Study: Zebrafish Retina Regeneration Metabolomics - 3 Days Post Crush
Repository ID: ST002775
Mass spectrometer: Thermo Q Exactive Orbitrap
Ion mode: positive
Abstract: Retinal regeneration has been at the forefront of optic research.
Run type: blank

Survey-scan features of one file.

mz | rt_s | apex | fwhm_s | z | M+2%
219.114 | 738 | 3.6e4 | 277 | - | -
122.060 | 738 | 3.2e4 | 35 | - | -
82.066 | 738 | 3.0e4 | 15 | - | -
140.962 | 738 | 2.7e4 | 30 | - | -
122.071 | 738 | 2.4e4 | 9 | - | -
142.086 | 739 | 2.7e4 | 12 | - | -
208.944 | 739 | 2.7e4 | 17 | - | -
225.109 | 739 | 2.6e4 | 18 | - | -
128.951 | 740 | 3.0e4 | 26 | - | -
179.143 | 740 | 2.7e4 | 14 | - | -
151.075 | 740 | 2.7e4 | 9 | - | -
185.116 | 741 | 5.1e4 | 16 | - | -
213.148 | 741 | 3.4e4 | 10 | - | -
537.164 | 741 | 3.2e4 | 29 | - | -
310.235 | 741 | 2.7e4 | 62 | - | -
447.346 | 741 | 2.5e4 | 12 | - | -
103.095 | 741 | 2.3e4 | 7 | - | -
129.110 | 741 | 2.1e4 | 13 | - | -
217.102 | 742 | 4.4e4 | 77 | - | -
177.127 | 742 | 3.6e4 | 152 | - | -
224.201 | 743 | 2.8e4 | 5 | - | -
115.112 | 743 | 2.4e4 | 10 | - | -
308.279 | 743 | 2.2e4 | 6 | - | -
150.091 | 744 | 2.7e4 | 8 | - | -
177.139 | 744 | 2.6e4 | 10 | - | -
196.169 | 744 | 2.2e4 | 13 | - | -
227.154 | 745 | 2.8e4 | 19 | - | -
237.225 | 746 | 3.2e4 | 40 | - | -
139.963 | 748 | 5.4e4 | 162 | - | -
285.298 | 748 | 2.9e4 | 20 | - | -
110.060 | 748 | 2.5e4 | 21 | - | -
207.123 | 748 | 2.3e4 | 22 | - | -
114.956 | 749 | 3.1e4 | 12 | - | -
149.132 | 749 | 2.2e4 | 7 | - | -
113.133 | 749 | 2.1e4 | 9 | - | -
206.121 | 750 | 3.3e4 | 91 | - | -
99.044 | 750 | 2.9e4 | 22 | - | -
116.096 | 750 | 2.9e4 | 31 | - | -
90.064 | 750 | 2.5e4 | 14 | - | -
388.253 | 751 | 2.8e4 | 24 | - | -
